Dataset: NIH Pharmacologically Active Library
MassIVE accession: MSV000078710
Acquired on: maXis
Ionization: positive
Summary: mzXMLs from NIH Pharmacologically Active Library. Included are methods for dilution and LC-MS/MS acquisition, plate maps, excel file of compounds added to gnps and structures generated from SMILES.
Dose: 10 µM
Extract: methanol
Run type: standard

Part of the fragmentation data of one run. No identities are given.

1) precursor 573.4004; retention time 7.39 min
573.398 (rel. 10000), 244.876 (rel. 1598), 227.192 (rel. 1533), 548.296 (rel. 1501), 406.444 (rel. 1470), 124.085 (rel. 1406),
321.168 (rel. 1406), 571.761 (rel. 1373), 106.928 (rel. 1342), 296.291 (rel. 1342), 509.348 (rel. 1342), 513.318 (rel. 1342),
531.436 (rel. 1342), 111.086 (rel. 1310)

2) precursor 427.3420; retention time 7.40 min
427.340 (rel. 10000), 409.303 (rel. 1608), 359.096 (rel. 1577), 161.025 (rel. 1488), 310.216 (rel. 1488), 214.114 (rel. 1399),
249.095 (rel. 1370), 311.293 (rel. 1370), 161.126 (rel. 1339), 184.886 (rel. 1339), 424.321 (rel. 1339), 160.082 (rel. 1310),
301.151 (rel. 1310), 408.352 (rel. 1310)

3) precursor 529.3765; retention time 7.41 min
527.340 (rel. 10000), 124.084 (rel. 7598), 513.367 (rel. 6837), 230.120 (rel. 6584), 331.171 (rel. 5950), 343.275 (rel. 5697),
527.465 (rel. 5443), 130.159 (rel. 5190), 321.174 (rel. 5190), 362.836 (rel. 5063), 329.394 (rel. 4810), 223.008 (rel. 4683),
237.132 (rel. 4683), 391.272 (rel. 4683)

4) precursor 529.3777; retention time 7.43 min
99.046 (rel. 10000), 223.097 (rel. 9645), 207.992 (rel. 9300), 98.913 (rel. 9122), 121.103 (rel. 8945), 314.221 (rel. 8595),
119.085 (rel. 8072), 235.144 (rel. 8072), 527.446 (rel. 7894), 139.884 (rel. 7717), 230.125 (rel. 7717), 377.126 (rel. 7717),
407.001 (rel. 7717), 277.226 (rel. 7544)

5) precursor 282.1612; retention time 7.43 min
226.094 (rel. 10000), 197.115 (rel. 6444), 63.068 (rel. 5576), 223.133 (rel. 5384), 210.123 (rel. 5288), 93.068 (rel. 5192),
164.114 (rel. 5192), 120.056 (rel. 4904), 158.830 (rel. 4904), 183.063 (rel. 4904), 195.065 (rel. 4904), 238.121 (rel. 4904),
155.073 (rel. 4712), 175.179 (rel. 4712)

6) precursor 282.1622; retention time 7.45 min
226.099 (rel. 10000), 282.159 (rel. 8906), 120.057 (rel. 8145), 105.069 (rel. 5762), 183.069 (rel. 5713), 180.082 (rel. 5479),
184.077 (rel. 4189), 107.052 (rel. 3999), 185.117 (rel. 3809), 123.076 (rel. 3713), 227.098 (rel. 2856), 154.068 (rel. 2620),
179.038 (rel. 2571), 129.074 (rel. 2524)

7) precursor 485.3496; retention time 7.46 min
485.344 (rel. 10000), 226.068 (rel. 1899), 211.941 (rel. 1733), 371.144 (rel. 1700), 232.196 (rel. 1666), 314.034 (rel. 1600),
157.085 (rel. 1533), 447.273 (rel. 1500), 262.827 (rel. 1400), 413.188 (rel. 1400), 269.124 (rel. 1367), 345.214 (rel. 1333),
433.060 (rel. 1333), 482.368 (rel. 1333)

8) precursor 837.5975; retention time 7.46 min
837.587 (rel. 10000), 273.172 (rel. 3540), 139.094 (rel. 3372), 291.976 (rel. 3315), 463.313 (rel. 2754), 307.212 (rel. 2416),
357.141 (rel. 2360), 364.233 (rel. 2360), 555.473 (rel. 2360), 565.419 (rel. 2303), 547.830 (rel. 2247), 698.448 (rel. 2247),
769.506 (rel. 2191), 267.123 (rel. 2135)

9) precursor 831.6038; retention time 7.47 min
589.337 (rel. 10000), 448.302 (rel. 9707), 719.459 (rel. 9707), 267.091 (rel. 9115), 234.102 (rel. 8673), 220.138 (rel. 8237),
618.380 (rel. 8087), 250.879 (rel. 7938), 92.049 (rel. 7352), 287.909 (rel. 7203), 157.119 (rel. 6910), 619.876 (rel. 6766),
661.457 (rel. 6766), 346.787 (rel. 6617)

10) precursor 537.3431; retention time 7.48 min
537.346 (rel. 10000), 121.066 (rel. 5151), 158.961 (rel. 3374), 254.286 (rel. 3313), 272.206 (rel. 3313), 309.200 (rel. 3313),
129.989 (rel. 3252), 345.166 (rel. 3191), 183.112 (rel. 3130), 319.163 (rel. 3005), 336.802 (rel. 2883), 363.176 (rel. 2822),
193.041 (rel. 2761), 350.243 (rel. 2639)

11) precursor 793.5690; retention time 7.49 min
793.564 (rel. 10000), 344.172 (rel. 1877), 205.027 (rel. 1775), 250.174 (rel. 1672), 764.750 (rel. 1638), 100.023 (rel. 1604),
569.788 (rel. 1604), 138.083 (rel. 1536), 293.788 (rel. 1536), 65.093 (rel. 1501), 572.699 (rel. 1501), 364.119 (rel. 1467),
189.915 (rel. 1433), 296.822 (rel. 1433)

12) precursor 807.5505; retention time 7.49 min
807.556 (rel. 10000), 55.018 (rel. 3352), 202.091 (rel. 3027), 219.176 (rel. 2974), 265.026 (rel. 2810), 388.235 (rel. 2649),
589.162 (rel. 2595), 789.618 (rel. 2595), 142.085 (rel. 2542), 203.060 (rel. 2542), 565.430 (rel. 2487), 205.098 (rel. 2433),
301.207 (rel. 2433), 537.302 (rel. 2271)

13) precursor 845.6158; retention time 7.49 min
733.483 (rel. 10000), 785.579 (rel. 9175), 279.088 (rel. 8824), 842.619 (rel. 8118), 336.280 (rel. 7411), 235.092 (rel. 6942),
207.098 (rel. 6591), 839.631 (rel. 6354), 525.319 (rel. 6003), 787.589 (rel. 6003), 694.016 (rel. 5884), 674.488 (rel. 5647),
193.083 (rel. 5529), 219.129 (rel. 5529)

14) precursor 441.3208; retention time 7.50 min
441.320 (rel. 10000), 81.998 (rel. 2815), 273.113 (rel. 2815), 129.982 (rel. 2612), 267.911 (rel. 2512), 189.008 (rel. 2412),
245.019 (rel. 2362), 148.104 (rel. 2261), 266.883 (rel. 2261), 352.672 (rel. 2161), 439.170 (rel. 2161), 147.927 (rel. 2061),
200.867 (rel. 2061), 285.129 (rel. 2061)

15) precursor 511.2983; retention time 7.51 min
275.116 (rel. 10000), 481.293 (rel. 8445), 461.815 (rel. 8028), 326.137 (rel. 7463), 213.091 (rel. 7320), 371.800 (rel. 7320),
318.782 (rel. 7038), 363.792 (rel. 7038), 481.263 (rel. 6759), 211.136 (rel. 6477), 238.096 (rel. 6056), 508.313 (rel. 5913),
230.148 (rel. 5773), 312.801 (rel. 5773)

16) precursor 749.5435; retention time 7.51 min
749.542 (rel. 10000), 709.379 (rel. 5049), 711.383 (rel. 2583), 710.383 (rel. 2042), 712.370 (rel. 2023), 693.351 (rel. 1561),
395.120 (rel. 1194), 533.373 (rel. 1060), 136.104 (rel. 1041), 401.184 (rel. 1021), 265.856 (rel. 983), 509.191 (rel. 944),
534.344 (rel. 944), 333.075 (rel. 925)

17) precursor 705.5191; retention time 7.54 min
705.511 (rel. 10000), 463.287 (rel. 1638), 376.319 (rel. 1514), 300.150 (rel. 1340), 673.866 (rel. 1340), 656.378 (rel. 1241),
237.109 (rel. 1191), 592.542 (rel. 1191), 703.405 (rel. 1191), 272.156 (rel. 1166), 337.159 (rel. 1166), 349.297 (rel. 1141),
226.943 (rel. 1116), 232.120 (rel. 1092)

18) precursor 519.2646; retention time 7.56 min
519.258 (rel. 10000), 479.267 (rel. 7529), 480.269 (rel. 3015), 517.377 (rel. 748), 517.417 (rel. 703), 480.159 (rel. 635),
98.925 (rel. 612), 234.157 (rel. 612), 402.236 (rel. 601), 445.297 (rel. 590), 355.714 (rel. 578), 399.257 (rel. 567),
338.011 (rel. 544), 134.105 (rel. 533)

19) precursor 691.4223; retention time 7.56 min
691.426 (rel. 10000), 117.090 (rel. 7769), 520.270 (rel. 7280), 205.121 (rel. 4951), 523.268 (rel. 4951), 309.851 (rel. 4854),
689.398 (rel. 4854), 369.325 (rel. 4758), 187.929 (rel. 4661), 226.221 (rel. 4563), 688.531 (rel. 4370), 270.190 (rel. 4272),
170.108 (rel. 4175), 386.182 (rel. 4077)

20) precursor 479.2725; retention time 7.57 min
479.269 (rel. 10000), 252.050 (rel. 1603), 251.049 (rel. 1381), 364.178 (rel. 638), 307.113 (rel. 541), 253.050 (rel. 500),
309.115 (rel. 479), 124.075 (rel. 396), 477.318 (rel. 388), 344.124 (rel. 382), 133.104 (rel. 368), 477.338 (rel. 361),
279.831 (rel. 354), 297.195 (rel. 354)

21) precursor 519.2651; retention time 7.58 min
519.258 (rel. 10000), 479.264 (rel. 3572), 480.273 (rel. 1664), 251.047 (rel. 847), 363.186 (rel. 561), 481.291 (rel. 561),
435.411 (rel. 551), 271.005 (rel. 541), 480.216 (rel. 500), 177.092 (rel. 490), 217.086 (rel. 469), 364.172 (rel. 469),
185.129 (rel. 459), 193.080 (rel. 459)

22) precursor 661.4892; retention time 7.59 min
661.481 (rel. 10000), 519.265 (rel. 3867), 520.240 (rel. 3867), 495.268 (rel. 3579), 383.136 (rel. 3044), 520.270 (rel. 2881),
439.200 (rel. 2676), 200.777 (rel. 2346), 319.991 (rel. 2140), 206.140 (rel. 1975), 507.813 (rel. 1975), 328.063 (rel. 1852),
552.323 (rel. 1852), 449.288 (rel. 1810)

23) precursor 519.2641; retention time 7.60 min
519.259 (rel. 10000), 307.109 (rel. 904), 503.222 (rel. 859), 430.190 (rel. 781), 251.051 (rel. 759), 251.150 (rel. 714),
155.979 (rel. 692), 184.880 (rel. 603), 517.351 (rel. 547), 173.091 (rel. 525), 165.087 (rel. 513), 497.399 (rel. 513),
128.062 (rel. 491), 456.021 (rel. 491)

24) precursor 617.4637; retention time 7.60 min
617.459 (rel. 10000), 497.260 (rel. 1110), 245.174 (rel. 832), 193.085 (rel. 817), 314.776 (rel. 774), 250.137 (rel. 715),
51.974 (rel. 686), 237.109 (rel. 686), 525.401 (rel. 686), 187.082 (rel. 671), 211.087 (rel. 642), 297.800 (rel. 642),
336.217 (rel. 642), 519.261 (rel. 642)

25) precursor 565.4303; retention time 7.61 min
565.425 (rel. 10000), 563.373 (rel. 5601), 158.962 (rel. 1759), 284.260 (rel. 1726), 323.139 (rel. 1661), 266.184 (rel. 1597),
280.141 (rel. 1597), 304.778 (rel. 1597), 156.957 (rel. 1564), 202.127 (rel. 1498), 562.348 (rel. 1466), 221.051 (rel. 1368),
520.286 (rel. 1368), 435.320 (rel. 1335)

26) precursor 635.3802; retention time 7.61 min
187.078 (rel. 10000), 251.092 (rel. 8096), 635.379 (rel. 6812), 633.446 (rel. 5640), 632.453 (rel. 5312), 632.419 (rel. 4907),
269.104 (rel. 4468), 233.080 (rel. 4065), 141.070 (rel. 4028), 209.087 (rel. 3809), 633.152 (rel. 3296), 223.098 (rel. 3259),
234.080 (rel. 3259), 525.260 (rel. 3076)

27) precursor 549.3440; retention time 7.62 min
549.340 (rel. 10000), 225.075 (rel. 9111), 133.063 (rel. 6763), 226.077 (rel. 5669), 185.083 (rel. 5547), 179.070 (rel. 4373),
437.206 (rel. 4292), 161.018 (rel. 4128), 161.061 (rel. 3967), 489.316 (rel. 3887), 197.087 (rel. 3198), 151.077 (rel. 3157),
189.051 (rel. 3157), 207.071 (rel. 3037)

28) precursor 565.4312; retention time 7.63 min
563.379 (rel. 10000), 255.163 (rel. 5834), 343.232 (rel. 5625), 129.993 (rel. 5520), 195.085 (rel. 5520), 331.331 (rel. 5311),
524.413 (rel. 5000), 226.908 (rel. 4791), 133.086 (rel. 4582), 312.313 (rel. 4582), 321.400 (rel. 4582), 245.122 (rel. 4375),
370.268 (rel. 4375), 310.301 (rel. 4271)

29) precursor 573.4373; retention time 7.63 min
573.436 (rel. 10000), 461.314 (rel. 947), 181.119 (rel. 863), 261.018 (rel. 863), 223.101 (rel. 846), 533.375 (rel. 812),
131.055 (rel. 778), 246.136 (rel. 778), 519.245 (rel. 778), 240.143 (rel. 762), 376.151 (rel. 762), 361.175 (rel. 745),
571.378 (rel. 728), 346.811 (rel. 710)

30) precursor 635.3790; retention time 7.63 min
269.097 (rel. 10000), 251.091 (rel. 8345), 635.377 (rel. 8027), 633.412 (rel. 7900), 205.086 (rel. 7388), 632.436 (rel. 5225),
159.077 (rel. 4778), 463.237 (rel. 4585), 233.080 (rel. 4395), 290.133 (rel. 4331), 403.206 (rel. 4077), 515.347 (rel. 4014),
215.030 (rel. 3884), 105.914 (rel. 3757)

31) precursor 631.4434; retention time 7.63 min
631.443 (rel. 10000), 575.344 (rel. 3215), 251.091 (rel. 3022), 269.103 (rel. 2991), 523.274 (rel. 2605), 520.291 (rel. 1962),
285.177 (rel. 1865), 227.109 (rel. 1832), 252.098 (rel. 1832), 158.969 (rel. 1736), 205.090 (rel. 1736), 135.119 (rel. 1704),
290.136 (rel. 1704), 136.123 (rel. 1672)

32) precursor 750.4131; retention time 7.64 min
709.383 (rel. 10000), 710.384 (rel. 5664), 711.377 (rel. 3054), 712.386 (rel. 1975), 694.359 (rel. 1344), 695.357 (rel. 1304),
693.361 (rel. 1262), 590.957 (rel. 1242), 304.772 (rel. 1222), 679.473 (rel. 1100), 696.364 (rel. 1100), 291.093 (rel. 1018),
431.290 (rel. 1018), 746.499 (rel. 1018)

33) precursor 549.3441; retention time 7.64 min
225.075 (rel. 10000), 161.058 (rel. 8652), 179.070 (rel. 7002), 549.343 (rel. 6660), 133.065 (rel. 6509), 207.064 (rel. 5908),
489.322 (rel. 4561), 151.078 (rel. 4326), 433.263 (rel. 3232), 437.210 (rel. 3105), 189.055 (rel. 3040), 490.322 (rel. 3020),
135.045 (rel. 2761), 183.069 (rel. 2612)

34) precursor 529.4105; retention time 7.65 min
529.404 (rel. 10000), 189.054 (rel. 1411), 276.125 (rel. 931), 527.426 (rel. 916), 220.147 (rel. 781), 526.991 (rel. 781),
256.790 (rel. 751), 195.107 (rel. 735), 199.215 (rel. 721), 271.278 (rel. 721), 175.027 (rel. 691), 187.011 (rel. 691),
452.505 (rel. 691), 70.964 (rel. 660)

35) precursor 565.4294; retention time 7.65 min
525.310 (rel. 10000), 563.372 (rel. 7324), 370.260 (rel. 4436), 565.425 (rel. 3809), 504.364 (rel. 3472), 392.237 (rel. 3179),
258.134 (rel. 2844), 526.310 (rel. 2595), 156.069 (rel. 2427), 212.127 (rel. 2301), 371.262 (rel. 2218), 128.069 (rel. 2051),
267.967 (rel. 2051), 158.069 (rel. 1967)

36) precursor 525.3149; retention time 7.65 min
275.117 (rel. 10000), 229.156 (rel. 6156), 179.068 (rel. 6078), 225.081 (rel. 5541), 207.063 (rel. 5463), 104.923 (rel. 5000),
381.321 (rel. 4385), 523.398 (rel. 4077), 161.053 (rel. 3925), 186.106 (rel. 3846), 226.082 (rel. 3846), 229.198 (rel. 3770),
243.890 (rel. 3770), 172.080 (rel. 3538)

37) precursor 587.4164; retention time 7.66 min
587.415 (rel. 10000), 549.388 (rel. 2053), 232.136 (rel. 1760), 184.886 (rel. 1680), 317.945 (rel. 1653), 542.622 (rel. 1653),
552.327 (rel. 1653), 583.895 (rel. 1440), 571.547 (rel. 1387), 489.922 (rel. 1333), 487.304 (rel. 1306), 520.262 (rel. 1306),
129.937 (rel. 1281), 219.100 (rel. 1281)

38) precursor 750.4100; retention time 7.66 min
709.378 (rel. 10000), 710.384 (rel. 6821), 711.384 (rel. 6768), 654.338 (rel. 2291), 693.350 (rel. 2102), 747.594 (rel. 2021),
694.356 (rel. 1914), 712.426 (rel. 1671), 296.092 (rel. 1644), 712.379 (rel. 1644), 355.238 (rel. 1617), 638.172 (rel. 1510),
709.524 (rel. 1482), 492.176 (rel. 1401)

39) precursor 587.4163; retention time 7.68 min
587.420 (rel. 10000), 519.250 (rel. 4304), 314.222 (rel. 2489), 186.141 (rel. 2152), 311.740 (rel. 2152), 585.387 (rel. 2152),
203.100 (rel. 2109), 545.379 (rel. 2025), 164.074 (rel. 1814), 585.497 (rel. 1772), 185.160 (rel. 1688), 370.272 (rel. 1688),
416.287 (rel. 1688), 549.393 (rel. 1688)

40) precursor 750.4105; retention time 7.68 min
709.379 (rel. 10000), 711.378 (rel. 8423), 710.386 (rel. 6567), 747.576 (rel. 1879), 693.349 (rel. 1821), 695.345 (rel. 1499),
184.893 (rel. 1366), 712.378 (rel. 1348), 440.269 (rel. 1177), 654.304 (rel. 1177), 663.442 (rel. 1177), 168.090 (rel. 1119),
166.132 (rel. 1100), 555.850 (rel. 1063)

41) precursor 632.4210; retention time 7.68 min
251.092 (rel. 10000), 572.389 (rel. 9592), 188.148 (rel. 8684), 177.087 (rel. 7777), 206.086 (rel. 7677), 161.066 (rel. 6869),
233.080 (rel. 6869), 630.384 (rel. 6162), 226.950 (rel. 6062), 131.071 (rel. 5957), 278.146 (rel. 5858), 629.911 (rel. 5758),
499.315 (rel. 5554), 357.058 (rel. 5454)

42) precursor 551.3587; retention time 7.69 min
185.080 (rel. 10000), 167.069 (rel. 8569), 549.333 (rel. 8110), 437.217 (rel. 7510), 207.065 (rel. 6450), 225.076 (rel. 5576),
139.077 (rel. 5298), 186.088 (rel. 5024), 551.353 (rel. 5024), 491.331 (rel. 4885), 439.220 (rel. 4377), 489.319 (rel. 4285),
161.055 (rel. 3779), 137.066 (rel. 3318)

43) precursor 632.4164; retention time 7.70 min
572.392 (rel. 10000), 632.420 (rel. 8716), 251.090 (rel. 6665), 293.169 (rel. 5898), 630.398 (rel. 5771), 233.078 (rel. 5449),
266.135 (rel. 4680), 280.148 (rel. 4487), 460.257 (rel. 4167), 225.056 (rel. 4102), 211.100 (rel. 3589), 216.149 (rel. 3589),
245.144 (rel. 3398), 277.145 (rel. 3398)

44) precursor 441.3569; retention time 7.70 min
441.355 (rel. 10000), 181.049 (rel. 2578), 217.093 (rel. 2241), 270.253 (rel. 1372), 105.035 (rel. 1344), 108.045 (rel. 1289),
252.143 (rel. 1289), 421.219 (rel. 1289), 195.133 (rel. 1261), 206.124 (rel. 1232), 308.145 (rel. 1177), 380.305 (rel. 1177),
177.885 (rel. 1149), 399.168 (rel. 1149)

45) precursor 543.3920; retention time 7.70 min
543.388 (rel. 10000), 100.081 (rel. 1230), 264.119 (rel. 1230), 434.245 (rel. 1194), 220.103 (rel. 1088), 541.430 (rel. 998),
139.077 (rel. 980), 275.184 (rel. 891), 497.381 (rel. 891), 342.271 (rel. 856), 118.067 (rel. 820), 184.897 (rel. 820),
190.114 (rel. 820), 308.184 (rel. 802)

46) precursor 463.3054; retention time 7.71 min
463.306 (rel. 10000), 351.182 (rel. 3235), 352.185 (rel. 1740), 163.078 (rel. 1631), 407.247 (rel. 1494), 381.178 (rel. 1332),
300.155 (rel. 1223), 223.069 (rel. 1141), 157.058 (rel. 1114), 119.010 (rel. 1087), 258.839 (rel. 1060), 461.332 (rel. 1060),
313.207 (rel. 978), 426.296 (rel. 951)

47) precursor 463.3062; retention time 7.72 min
463.304 (rel. 10000), 351.177 (rel. 4478), 134.096 (rel. 2267), 184.890 (rel. 2180), 187.090 (rel. 1744), 113.060 (rel. 1715),
353.186 (rel. 1656), 279.099 (rel. 1628), 225.050 (rel. 1511), 158.044 (rel. 1395), 247.098 (rel. 1395), 350.180 (rel. 1395),
157.008 (rel. 1337), 151.072 (rel. 1309)

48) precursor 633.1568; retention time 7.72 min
633.157 (rel. 10000), 631.394 (rel. 3254), 211.094 (rel. 3176), 189.132 (rel. 2432), 239.872 (rel. 2432), 327.829 (rel. 2432),
207.024 (rel. 2393), 139.125 (rel. 2354), 267.144 (rel. 2274), 362.193 (rel. 2118), 542.876 (rel. 2118), 284.153 (rel. 2079),
287.997 (rel. 2079), 563.449 (rel. 2040)

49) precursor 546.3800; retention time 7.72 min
543.391 (rel. 10000), 546.376 (rel. 7109), 544.375 (rel. 6616), 183.069 (rel. 5586), 165.054 (rel. 3823), 432.234 (rel. 3823),
544.439 (rel. 2942), 121.065 (rel. 2695), 131.970 (rel. 2598), 93.072 (rel. 2549), 381.290 (rel. 2549), 488.304 (rel. 2402),
108.078 (rel. 2354), 463.296 (rel. 2354)

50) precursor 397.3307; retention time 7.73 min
397.325 (rel. 10000), 155.992 (rel. 3086), 148.893 (rel. 2686), 190.130 (rel. 2571), 221.108 (rel. 2571), 250.143 (rel. 2400),
268.221 (rel. 2400), 282.230 (rel. 2343), 356.251 (rel. 2343), 395.315 (rel. 2343), 242.189 (rel. 2285), 158.087 (rel. 2229),
328.237 (rel. 2229), 83.928 (rel. 2172)

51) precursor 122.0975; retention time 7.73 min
107.073 (rel. 10000), 122.094 (rel. 5308), 106.063 (rel. 4150), 92.047 (rel. 3333), 120.078 (rel. 3130), 108.069 (rel. 2654)

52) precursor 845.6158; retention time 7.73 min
845.607 (rel. 10000), 279.085 (rel. 6152), 673.463 (rel. 4307), 297.097 (rel. 2886), 561.320 (rel. 2808), 152.957 (rel. 2578),
261.077 (rel. 2578), 843.310 (rel. 2539), 449.226 (rel. 2461), 843.564 (rel. 2384), 163.098 (rel. 2153), 216.925 (rel. 2115),
785.595 (rel. 2115), 280.094 (rel. 2076)

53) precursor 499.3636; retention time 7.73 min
499.360 (rel. 10000), 252.884 (rel. 1602), 278.099 (rel. 1575), 206.898 (rel. 1392), 451.435 (rel. 1312), 120.089 (rel. 1234),
497.337 (rel. 1234), 131.016 (rel. 1181), 243.073 (rel. 1181), 225.082 (rel. 1155), 278.292 (rel. 1129), 449.432 (rel. 1129),
497.304 (rel. 1076), 315.108 (rel. 1050)

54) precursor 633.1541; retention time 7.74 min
633.147 (rel. 10000), 631.402 (rel. 3049), 226.952 (rel. 2198), 537.620 (rel. 1986), 248.109 (rel. 1880), 205.132 (rel. 1844),
266.139 (rel. 1844), 591.484 (rel. 1772), 159.109 (rel. 1737), 456.233 (rel. 1702), 466.214 (rel. 1702), 209.027 (rel. 1666),
356.076 (rel. 1631), 358.065 (rel. 1631)

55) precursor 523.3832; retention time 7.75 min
523.376 (rel. 10000), 124.917 (rel. 3298), 232.199 (rel. 2554), 252.132 (rel. 2446), 284.817 (rel. 2394), 252.888 (rel. 2288),
163.141 (rel. 2234), 218.119 (rel. 2234), 521.272 (rel. 2181), 175.119 (rel. 2128), 225.115 (rel. 2128), 214.149 (rel. 2074),
520.444 (rel. 2074), 521.507 (rel. 2074)

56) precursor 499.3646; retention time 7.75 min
369.201 (rel. 10000), 367.282 (rel. 9685), 455.277 (rel. 9379), 497.260 (rel. 9222), 165.148 (rel. 8282), 205.084 (rel. 8125),
45.051 (rel. 7968), 441.206 (rel. 7500), 133.097 (rel. 7343), 223.095 (rel. 7343), 363.124 (rel. 7343), 217.186 (rel. 7190),
453.372 (rel. 7190), 121.096 (rel. 7032)

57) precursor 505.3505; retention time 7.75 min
505.345 (rel. 10000), 503.352 (rel. 2927), 391.207 (rel. 2347), 185.890 (rel. 1860), 371.160 (rel. 1799), 376.238 (rel. 1677),
461.229 (rel. 1494), 284.716 (rel. 1433), 435.478 (rel. 1372), 316.876 (rel. 1342), 320.223 (rel. 1342), 347.221 (rel. 1342),
393.218 (rel. 1342), 435.274 (rel. 1342)

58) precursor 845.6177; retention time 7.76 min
845.613 (rel. 10000), 843.603 (rel. 3674), 233.080 (rel. 3538), 279.083 (rel. 2722), 843.649 (rel. 2654), 843.629 (rel. 2380),
562.343 (rel. 2313), 733.434 (rel. 2313), 734.479 (rel. 2313), 808.074 (rel. 2177), 215.070 (rel. 2109), 218.879 (rel. 2041),
842.267 (rel. 1904), 349.130 (rel. 1837)

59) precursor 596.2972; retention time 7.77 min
596.293 (rel. 10000), 497.276 (rel. 723), 137.996 (rel. 525), 593.500 (rel. 491), 498.284 (rel. 461), 441.227 (rel. 396),
184.888 (rel. 342), 571.994 (rel. 287), 111.114 (rel. 282), 283.264 (rel. 263), 370.232 (rel. 263), 273.221 (rel. 253),
284.263 (rel. 253), 341.221 (rel. 253)

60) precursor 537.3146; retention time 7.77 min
537.311 (rel. 10000), 534.351 (rel. 799), 534.322 (rel. 753), 462.235 (rel. 606), 359.848 (rel. 542), 208.889 (rel. 523),
336.790 (rel. 505), 444.299 (rel. 487), 249.148 (rel. 468), 330.088 (rel. 459), 535.154 (rel. 432), 188.186 (rel. 422),
535.373 (rel. 422), 228.090 (rel. 413)

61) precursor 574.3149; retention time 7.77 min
116.018 (rel. 10000), 537.313 (rel. 7300), 361.140 (rel. 6348), 417.200 (rel. 4973), 465.234 (rel. 4180), 299.050 (rel. 4075),
305.069 (rel. 3862), 543.266 (rel. 3809), 389.125 (rel. 3650), 487.212 (rel. 3228), 445.192 (rel. 3123), 347.151 (rel. 3015),
226.955 (rel. 2856), 446.191 (rel. 2856)

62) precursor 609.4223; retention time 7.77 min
199.170 (rel. 10000), 174.069 (rel. 9492), 268.009 (rel. 9153), 396.328 (rel. 8644), 348.792 (rel. 8305), 570.134 (rel. 8136),
248.132 (rel. 7797), 239.107 (rel. 7458), 322.117 (rel. 7458), 349.703 (rel. 7458), 357.059 (rel. 7458), 392.119 (rel. 7458),
425.308 (rel. 7288), 506.303 (rel. 7288)

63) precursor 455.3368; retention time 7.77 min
184.077 (rel. 10000), 189.050 (rel. 9691), 278.175 (rel. 8596), 121.103 (rel. 7814), 134.112 (rel. 7659), 163.106 (rel. 7186),
129.993 (rel. 7032), 340.192 (rel. 7032), 381.321 (rel. 6877), 123.120 (rel. 6718), 301.296 (rel. 6718), 449.887 (rel. 6718),
353.259 (rel. 6564), 222.115 (rel. 6250)

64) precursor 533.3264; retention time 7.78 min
533.329 (rel. 10000), 251.050 (rel. 8540), 459.267 (rel. 5762), 531.319 (rel. 4375), 403.201 (rel. 4167), 329.084 (rel. 4097),
404.216 (rel. 4097), 291.079 (rel. 3472), 315.373 (rel. 3472), 349.143 (rel. 3403), 291.106 (rel. 3333), 253.883 (rel. 3264),
293.092 (rel. 3264), 363.216 (rel. 3193)

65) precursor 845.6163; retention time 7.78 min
845.613 (rel. 10000), 261.076 (rel. 4978), 279.089 (rel. 4934), 808.028 (rel. 3333), 785.588 (rel. 3118), 561.318 (rel. 3030),
176.147 (rel. 2771), 422.252 (rel. 2598), 673.469 (rel. 2380), 731.538 (rel. 2380), 235.096 (rel. 2338), 314.218 (rel. 2251),
685.345 (rel. 2251), 187.084 (rel. 2208)

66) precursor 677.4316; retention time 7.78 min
677.431 (rel. 10000), 495.262 (rel. 7119), 675.473 (rel. 5825), 505.276 (rel. 3999), 439.197 (rel. 3940), 122.097 (rel. 3411),
551.319 (rel. 3235), 230.130 (rel. 3118), 327.155 (rel. 3118), 393.050 (rel. 3118), 223.107 (rel. 3000), 147.113 (rel. 2942),
633.508 (rel. 2942), 251.116 (rel. 2883)

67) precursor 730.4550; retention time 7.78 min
730.453 (rel. 10000), 728.487 (rel. 3643), 282.149 (rel. 3567), 672.457 (rel. 3372), 233.155 (rel. 2830), 260.159 (rel. 2791),
685.440 (rel. 2598), 554.356 (rel. 2559), 346.157 (rel. 2520), 610.401 (rel. 2520), 291.160 (rel. 2286), 300.159 (rel. 2286),
498.267 (rel. 2286), 157.090 (rel. 2249)

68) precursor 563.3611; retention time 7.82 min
563.359 (rel. 10000), 179.069 (rel. 8457), 561.393 (rel. 6401), 451.218 (rel. 5562), 197.079 (rel. 5469), 391.200 (rel. 4158),
560.393 (rel. 3972), 151.072 (rel. 3831), 239.096 (rel. 2756), 236.147 (rel. 2571), 282.276 (rel. 2571), 434.105 (rel. 2524),
199.103 (rel. 2477), 329.959 (rel. 2430)

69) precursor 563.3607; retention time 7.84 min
563.369 (rel. 10000), 560.391 (rel. 7998), 179.068 (rel. 6270), 561.393 (rel. 6118), 151.075 (rel. 5103), 135.081 (rel. 4688),
451.232 (rel. 4568), 197.080 (rel. 3374), 276.126 (rel. 3193), 448.265 (rel. 3074), 208.133 (rel. 2776), 503.330 (rel. 2686),
107.086 (rel. 2507), 240.957 (rel. 2418)

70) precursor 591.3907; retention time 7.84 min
591.383 (rel. 10000), 589.433 (rel. 4421), 479.254 (rel. 4236), 588.409 (rel. 2815), 588.525 (rel. 1869), 480.266 (rel. 1790),
367.140 (rel. 1632), 105.031 (rel. 1473), 135.098 (rel. 1473), 240.130 (rel. 1395), 184.880 (rel. 1342), 257.224 (rel. 1289),
267.000 (rel. 1263), 406.163 (rel. 1263)

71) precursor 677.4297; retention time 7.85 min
677.424 (rel. 10000), 393.149 (rel. 7129), 617.397 (rel. 5645), 279.088 (rel. 3218), 505.282 (rel. 3169), 439.210 (rel. 3118),
642.411 (rel. 2822), 279.322 (rel. 2773), 565.295 (rel. 2773), 178.216 (rel. 2673), 90.996 (rel. 2476), 618.391 (rel. 2476),
674.458 (rel. 2476), 159.089 (rel. 2426)

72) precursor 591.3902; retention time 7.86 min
591.387 (rel. 10000), 479.261 (rel. 4197), 589.353 (rel. 2957), 589.417 (rel. 2335), 545.366 (rel. 2117), 563.353 (rel. 1935),
245.234 (rel. 1825), 463.900 (rel. 1825), 405.225 (rel. 1715), 151.147 (rel. 1678), 164.977 (rel. 1678), 311.321 (rel. 1678),
391.296 (rel. 1678), 129.961 (rel. 1642)

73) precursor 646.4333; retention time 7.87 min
586.403 (rel. 10000), 223.096 (rel. 8710), 474.282 (rel. 7971), 414.259 (rel. 5090), 234.149 (rel. 4938), 262.143 (rel. 4048),
205.084 (rel. 3619), 284.151 (rel. 3098), 335.207 (rel. 3098), 535.300 (rel. 3067), 177.089 (rel. 2669), 190.154 (rel. 2638),
207.132 (rel. 2638), 235.132 (rel. 2607)

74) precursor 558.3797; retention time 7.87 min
558.376 (rel. 10000), 236.122 (rel. 5693), 448.262 (rel. 4868), 446.263 (rel. 4458), 181.124 (rel. 2959), 388.242 (rel. 2959),
555.472 (rel. 2810), 199.088 (rel. 2734), 276.117 (rel. 2734), 197.080 (rel. 2360), 135.115 (rel. 2247), 108.090 (rel. 2173),
386.217 (rel. 2135), 230.051 (rel. 2097)

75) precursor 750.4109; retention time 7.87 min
709.375 (rel. 10000), 711.382 (rel. 6274), 710.383 (rel. 3606), 693.345 (rel. 2651), 712.378 (rel. 1740), 694.349 (rel. 1284),
695.345 (rel. 992), 713.364 (rel. 992), 712.444 (rel. 874), 748.560 (rel. 801), 331.141 (rel. 701), 631.438 (rel. 683),
387.208 (rel. 665), 747.560 (rel. 619)

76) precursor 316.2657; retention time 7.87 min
300.228 (rel. 10000), 316.264 (rel. 7207), 301.233 (rel. 3389), 244.169 (rel. 2825), 285.205 (rel. 1893), 153.992 (rel. 1827),
231.236 (rel. 1827), 302.252 (rel. 1827), 243.162 (rel. 1760), 245.173 (rel. 1694), 314.264 (rel. 1661), 162.989 (rel. 1628),
267.224 (rel. 1594), 286.217 (rel. 1528)

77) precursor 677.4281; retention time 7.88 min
677.418 (rel. 10000), 617.407 (rel. 7002), 675.466 (rel. 3445), 505.288 (rel. 2964), 545.368 (rel. 2296), 184.894 (rel. 2111),
393.143 (rel. 2111), 235.096 (rel. 1888), 479.344 (rel. 1852), 663.450 (rel. 1852), 475.274 (rel. 1815), 293.165 (rel. 1777),
608.386 (rel. 1777), 155.080 (rel. 1704)

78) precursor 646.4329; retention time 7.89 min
646.426 (rel. 10000), 586.397 (rel. 5000), 474.281 (rel. 2739), 216.136 (rel. 2468), 526.378 (rel. 2325), 280.155 (rel. 2039),
262.143 (rel. 1958), 587.413 (rel. 1910), 534.297 (rel. 1656), 414.260 (rel. 1641), 362.155 (rel. 1592), 189.127 (rel. 1544),
203.091 (rel. 1544), 284.148 (rel. 1497)

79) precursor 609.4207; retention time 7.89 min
609.412 (rel. 10000), 329.241 (rel. 1506), 518.866 (rel. 688), 441.227 (rel. 677), 157.100 (rel. 601), 210.122 (rel. 590),
589.244 (rel. 568), 415.352 (rel. 535), 503.331 (rel. 535), 607.373 (rel. 535), 260.123 (rel. 502), 131.084 (rel. 491),
176.071 (rel. 491), 276.134 (rel. 491)

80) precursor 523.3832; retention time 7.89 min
523.380 (rel. 10000), 117.076 (rel. 1752), 209.146 (rel. 1592), 245.075 (rel. 1528), 172.116 (rel. 1497), 315.171 (rel. 1497),
207.032 (rel. 1401), 371.239 (rel. 1370), 499.754 (rel. 1370), 520.485 (rel. 1370), 137.996 (rel. 1338), 508.280 (rel. 1338),
237.111 (rel. 1306), 152.823 (rel. 1274)

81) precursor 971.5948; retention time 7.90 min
938.590 (rel. 10000), 939.585 (rel. 8237), 971.589 (rel. 7896), 897.513 (rel. 6006), 677.376 (rel. 4304), 898.523 (rel. 4241),
899.517 (rel. 3281), 953.576 (rel. 3281), 869.506 (rel. 3252), 915.524 (rel. 2971), 369.200 (rel. 2571), 605.349 (rel. 2539),
857.436 (rel. 2507), 859.450 (rel. 2507)

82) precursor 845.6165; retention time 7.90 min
845.604 (rel. 10000), 279.088 (rel. 5054), 785.591 (rel. 3677), 297.095 (rel. 3264), 449.212 (rel. 2710), 561.343 (rel. 2465),
786.597 (rel. 2465), 207.097 (rel. 2402), 843.654 (rel. 2239), 205.084 (rel. 2074), 733.490 (rel. 2053), 233.082 (rel. 2032),
251.089 (rel. 1622), 842.646 (rel. 1622)

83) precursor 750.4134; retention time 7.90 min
709.378 (rel. 10000), 710.383 (rel. 8462), 711.375 (rel. 6250), 712.377 (rel. 2253), 747.574 (rel. 1925), 693.354 (rel. 1575),
694.352 (rel. 1404), 521.235 (rel. 1234), 696.345 (rel. 1201), 750.422 (rel. 1189), 748.575 (rel. 940), 653.314 (rel. 861),
655.315 (rel. 850), 713.377 (rel. 850)

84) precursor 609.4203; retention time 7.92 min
609.413 (rel. 10000), 283.264 (rel. 1952), 606.416 (rel. 1952), 241.901 (rel. 1832), 233.131 (rel. 1742), 597.296 (rel. 1711),
369.202 (rel. 1621), 147.072 (rel. 1532), 154.094 (rel. 1532), 317.195 (rel. 1501), 606.927 (rel. 1471), 607.545 (rel. 1471),
103.031 (rel. 1442), 109.069 (rel. 1411)

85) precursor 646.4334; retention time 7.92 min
646.431 (rel. 10000), 280.158 (rel. 5908), 278.140 (rel. 4937), 189.128 (rel. 3796), 644.401 (rel. 3713), 584.386 (rel. 3586),
223.098 (rel. 3545), 262.158 (rel. 3206), 216.135 (rel. 3123), 244.132 (rel. 2913), 188.140 (rel. 2489), 589.352 (rel. 2489),
474.281 (rel. 2405), 242.117 (rel. 2279)

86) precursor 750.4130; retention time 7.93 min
709.377 (rel. 10000), 711.378 (rel. 4958), 710.383 (rel. 3672), 712.378 (rel. 2263), 696.353 (rel. 1045), 653.315 (rel. 1022),
695.350 (rel. 946), 694.340 (rel. 817), 693.344 (rel. 803), 748.589 (rel. 674), 523.227 (rel. 636), 747.581 (rel. 591),
521.215 (rel. 530), 748.551 (rel. 515)

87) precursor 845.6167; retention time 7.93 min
279.085 (rel. 10000), 298.092 (rel. 7674), 561.331 (rel. 6901), 297.101 (rel. 6668), 562.345 (rel. 5658), 785.521 (rel. 5503),
305.171 (rel. 5270), 128.951 (rel. 5041), 477.326 (rel. 5041), 315.129 (rel. 4886), 316.115 (rel. 4808), 793.554 (rel. 4652),
843.570 (rel. 4575), 266.148 (rel. 4342)

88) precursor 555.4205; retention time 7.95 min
391.280 (rel. 10000), 313.181 (rel. 3535), 107.050 (rel. 2930), 392.295 (rel. 2798), 236.127 (rel. 2666), 553.345 (rel. 2295),
206.119 (rel. 2111), 443.286 (rel. 2031), 555.423 (rel. 2006), 312.189 (rel. 1820), 163.111 (rel. 1742), 552.332 (rel. 1715),
179.068 (rel. 1688), 157.100 (rel. 1425)

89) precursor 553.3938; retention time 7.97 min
313.181 (rel. 10000), 551.315 (rel. 8677), 391.283 (rel. 7614), 443.289 (rel. 5960), 108.098 (rel. 4835), 550.615 (rel. 4105),
416.290 (rel. 3774), 269.007 (rel. 3709), 469.370 (rel. 3642), 392.271 (rel. 3576), 300.175 (rel. 3511), 369.188 (rel. 3511),
308.882 (rel. 3378), 314.178 (rel. 3246)

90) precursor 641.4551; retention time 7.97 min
584.390 (rel. 10000), 639.411 (rel. 8994), 477.318 (rel. 5684), 224.158 (rel. 4246), 530.313 (rel. 4028), 638.755 (rel. 3884),
344.206 (rel. 3813), 240.103 (rel. 3740), 329.215 (rel. 3740), 129.067 (rel. 3669), 387.228 (rel. 3669), 457.710 (rel. 3525),
574.382 (rel. 3525), 639.462 (rel. 3525)

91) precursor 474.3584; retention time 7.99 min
361.188 (rel. 10000), 249.067 (rel. 9575), 305.131 (rel. 6919), 362.227 (rel. 3782), 474.352 (rel. 3081), 362.192 (rel. 2988),
306.131 (rel. 1844), 472.336 (rel. 1531), 417.248 (rel. 1512), 250.066 (rel. 1384), 105.069 (rel. 1273), 173.049 (rel. 1273),
363.236 (rel. 1088), 365.185 (rel. 1070)
